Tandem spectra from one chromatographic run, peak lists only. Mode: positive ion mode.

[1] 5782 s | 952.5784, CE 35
top: 936.437. high: 478.382 832.350 935.586. mid: 328.177 330.327 335.279 355.347 440.832 459.395 477.384 485.308 523.220 524.417 629.851 654.547 656.336 728.243 759.101 787.011 831.045.

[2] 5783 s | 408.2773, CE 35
top: 361.907 390.307. high: 228.896 327.233 349.306 352.329 359.376 363.375 373.044 377.243 391.219. mid: 158.995 205.933 265.259 281.176 285.225 296.343 314.849 341.280 355.291.

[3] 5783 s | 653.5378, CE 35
top: 635.566. high: 403.395. mid: 341.366 385.174 471.293 600.724 604.583.

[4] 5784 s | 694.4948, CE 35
top: 663.426. mid: 607.327.

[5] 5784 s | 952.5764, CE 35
top: 936.368. high: 831.317 832.300 935.542. mid: 329.235 330.325 374.363 477.138 478.162 511.380 549.051 653.591 741.930 788.459 937.119.

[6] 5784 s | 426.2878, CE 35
top: 407.984. high: 314.239 391.028 408.976. mid: 124.842 153.025 200.865 223.850 243.026 263.226 281.004 287.301 301.276 325.149 332.155 337.211 339.101 355.669 376.928 380.338 385.108 395.053.

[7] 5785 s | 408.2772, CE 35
top: 355.348 359.220 390.250. high: 197.229 341.350 362.288 373.020 377.215 391.303. mid: 116.885 184.896 201.158 273.267 279.097 313.129 323.373 349.375 369.217.

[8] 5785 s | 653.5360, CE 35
top: 635.648. high: 443.662. mid: 385.271 387.300 401.259 403.439 471.369 485.481 598.896 599.839.

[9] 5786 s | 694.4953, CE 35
top: 663.410. mid: 607.341.

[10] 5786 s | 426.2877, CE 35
top: 408.155. high: 389.416. mid: 197.234 234.135 299.287 366.096 381.236 408.960.

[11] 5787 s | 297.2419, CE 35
top: 281.119.

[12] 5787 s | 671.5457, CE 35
top: 653.508. high: 247.025. mid: 342.341 419.222 502.041 509.043 523.544 635.294.

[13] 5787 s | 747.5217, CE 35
top: 663.409. high: 447.422 683.505 716.972. mid: 347.237.

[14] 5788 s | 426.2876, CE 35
top: 408.194. high: 242.057 356.847 381.748 406.342. mid: 146.915 157.160 164.100 173.935 276.951 290.077 336.364 338.155 339.155 372.779 374.182 376.938 380.330 385.245 390.126 391.267 395.287.

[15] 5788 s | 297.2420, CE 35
top: 279.211. high: 239.106. mid: 139.056 197.106 211.001 253.171.

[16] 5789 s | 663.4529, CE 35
top: 608.456. high: 552.446 607.567. mid: 551.441.

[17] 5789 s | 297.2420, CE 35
top: 281.159.

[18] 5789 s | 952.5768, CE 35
top: 937.382. high: 833.354 936.210. mid: 329.360 352.997 375.220 441.237 446.213 477.183 478.341 593.848 611.275 622.220 655.425 671.270 805.224 832.163 882.220.

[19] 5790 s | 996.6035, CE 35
top: 875.330 979.231. mid: 329.289 419.000 477.276 521.130 565.643 567.459 653.328 697.304 771.404 873.065.

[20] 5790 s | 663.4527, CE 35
top: 607.317. high: 551.398. mid: 495.410.

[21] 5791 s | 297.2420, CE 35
top: 279.279. high: 239.121. mid: 139.001 196.971 237.228.

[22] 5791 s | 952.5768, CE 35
top: 937.312. high: 479.412 831.828 832.471 833.472 849.449 936.286. mid: 310.280 311.357 328.099 331.312 341.155 375.023 416.753 476.999 478.484 521.329 566.609 655.365 699.492 831.126 848.628.

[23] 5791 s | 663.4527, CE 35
top: 552.362 608.412. high: 551.278 607.561.

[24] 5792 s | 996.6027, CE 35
top: 979.344. high: 477.360 875.287. mid: 283.170 523.197 655.502 831.389.

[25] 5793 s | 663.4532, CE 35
top: 607.338. high: 551.331. mid: 495.307.

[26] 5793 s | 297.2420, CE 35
top: 279.210. high: 239.099. mid: 139.006 197.102 237.128.

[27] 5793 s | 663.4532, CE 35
top: 608.376. high: 551.405 552.323. mid: 496.185 593.328 606.837 607.620 628.332.

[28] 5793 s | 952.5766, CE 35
top: 937.437. high: 459.333 832.124 833.434 918.070 936.405. mid: 309.096 441.408 446.380 478.461 479.076 479.756 486.426 609.908 611.261 640.405 655.409 656.270 669.619 674.225 742.773 893.801.

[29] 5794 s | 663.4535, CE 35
top: 607.444. high: 551.280. mid: 495.323.

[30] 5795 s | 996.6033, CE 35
top: 979.433. high: 329.212 477.404 875.476. mid: 311.289 353.264 443.419 523.112 564.943 567.203 593.347 683.448 715.121 725.296 771.377 831.509 935.718.

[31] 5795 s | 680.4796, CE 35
top: 662.484 663.212. high: 513.094 518.828 585.488 635.922 649.210. mid: 197.856 284.212 533.192.

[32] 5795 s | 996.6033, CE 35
top: 979.266 980.304. high: 442.077 876.311 892.456. mid: 313.032 326.186 329.268 359.106 477.140 478.432 521.124 521.732 522.357 573.571 612.455 637.233 728.511 780.885 962.140.

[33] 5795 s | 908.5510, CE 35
top: 891.334. high: 477.268 787.386. mid: 329.066 344.847 373.248 399.434 419.158 440.975 566.404 606.934 636.957 683.390 699.222.

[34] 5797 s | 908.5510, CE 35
top: 787.310 891.162. high: 369.439. mid: 263.321 271.021 295.302 329.182 355.109 358.799 371.440 419.295 477.438 741.373 742.880 743.522 785.229 847.377 891.777.

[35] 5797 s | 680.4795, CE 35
top: 499.426 511.936. high: 381.423 632.572 660.928. mid: 449.042.

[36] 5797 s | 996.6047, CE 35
top: 980.337.

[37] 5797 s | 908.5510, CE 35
top: 891.514 892.394. high: 329.197 477.325 787.290 788.404. mid: 312.660 330.289 417.149 478.494 654.823 683.784 706.807 804.261 848.381.

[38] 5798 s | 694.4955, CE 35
top: 664.476. mid: 608.369 663.481.

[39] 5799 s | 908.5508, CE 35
top: 891.285. high: 787.334. mid: 329.120 355.321 440.735 463.329 521.006 551.226 743.294 873.061.

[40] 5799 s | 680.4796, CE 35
top: 444.721 662.558 663.214. high: 403.169.

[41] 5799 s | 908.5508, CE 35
top: 787.617 788.355 891.266 892.381. high: 477.114 786.843. mid: 327.213 329.310 371.295 401.239 477.832 521.240 567.515 608.910 628.242 681.723 683.279 759.403 803.548 804.154 848.189 858.904.

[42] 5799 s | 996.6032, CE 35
top: 980.302. high: 788.282 876.392. mid: 328.281 374.722 375.402 397.177 401.413 463.370 480.190 697.452 772.923 801.855 875.440.

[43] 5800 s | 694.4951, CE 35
top: 664.393. mid: 608.472.

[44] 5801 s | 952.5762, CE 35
top: 831.267 935.435. high: 313.189 329.287 441.217 477.505. mid: 373.225 583.591 637.052 697.171 727.201 846.889 847.536 917.275.

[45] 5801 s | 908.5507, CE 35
top: 788.332 892.311. high: 416.340 891.475. mid: 265.009 296.075 315.002 329.326 397.388 522.256 524.005 611.284 742.722 787.273 848.043.

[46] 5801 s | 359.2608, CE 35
top: 341.252. high: 251.182 265.299. mid: 315.214.

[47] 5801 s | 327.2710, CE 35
top: 310.211. mid: 129.033 200.063 297.141.

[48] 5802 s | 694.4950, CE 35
top: 664.399. mid: 602.657 663.108.

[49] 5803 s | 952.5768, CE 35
top: 935.316. high: 831.397. mid: 329.313 373.397 477.390 699.322 727.333 936.032.

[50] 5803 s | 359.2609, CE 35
top: 341.277. high: 251.218 265.282. mid: 247.223.

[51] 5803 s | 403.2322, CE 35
top: 328.967. high: 152.893. mid: 160.891 268.837 272.696 308.953 361.101.

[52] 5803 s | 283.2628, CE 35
top: 265.223. high: 191.068. mid: 92.962 108.904 121.068 123.108 135.143 162.967 165.131 185.033 225.044 239.071.

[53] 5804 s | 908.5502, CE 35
top: 893.416. high: 788.300 789.412 892.290. mid: 330.238 331.032 372.672 429.161 432.688 435.192 478.450 568.232 654.911 672.466 743.035 848.600.

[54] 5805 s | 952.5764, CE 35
top: 935.332. high: 831.399. mid: 329.196 354.905 477.414 593.055 697.225 727.129 743.291 847.409.

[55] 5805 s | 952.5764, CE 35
top: 832.446 935.644 936.372. high: 831.409. mid: 311.093 327.014 354.291 357.173 461.251 477.148 491.180 682.091 703.331 716.034 728.397 742.674 744.465 787.783 814.337 847.587 917.628 937.340.

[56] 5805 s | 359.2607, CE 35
top: 341.353. high: 251.149. mid: 247.285 265.254 315.369 323.360.

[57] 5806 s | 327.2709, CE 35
top: 310.218. mid: 125.908 213.990 250.042.

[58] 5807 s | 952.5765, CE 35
top: 936.426. high: 832.235. mid: 311.156 329.253 353.074 478.234 521.110 568.630 656.618 787.553 831.022 891.985 935.117.

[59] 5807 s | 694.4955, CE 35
top: 663.456. mid: 607.368.

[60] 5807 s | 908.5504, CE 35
top: 892.405 893.448. high: 287.277 638.373 787.665 788.364 789.366 804.081. mid: 355.216 440.745 506.103 519.976 522.136 595.432 643.074 655.236 683.027 684.222 717.527 743.133 836.039 866.877.

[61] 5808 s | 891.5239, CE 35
top: 671.477 787.271. high: 309.094 329.672 336.879 611.209 613.562. mid: 477.306 581.202 847.178.

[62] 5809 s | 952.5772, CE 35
top: 936.483. high: 832.513. mid: 310.973 329.350 397.102 485.198 521.141 524.308 549.349 698.882 727.239 831.629 935.117.

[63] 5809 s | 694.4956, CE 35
top: 663.335. mid: 607.447.

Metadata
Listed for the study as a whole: food metagenome, blank sample
Acquired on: LTQ-FT (Thermo Fisher Scientific)
Sample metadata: food: Liquid milk; organism: food metagenome
Project: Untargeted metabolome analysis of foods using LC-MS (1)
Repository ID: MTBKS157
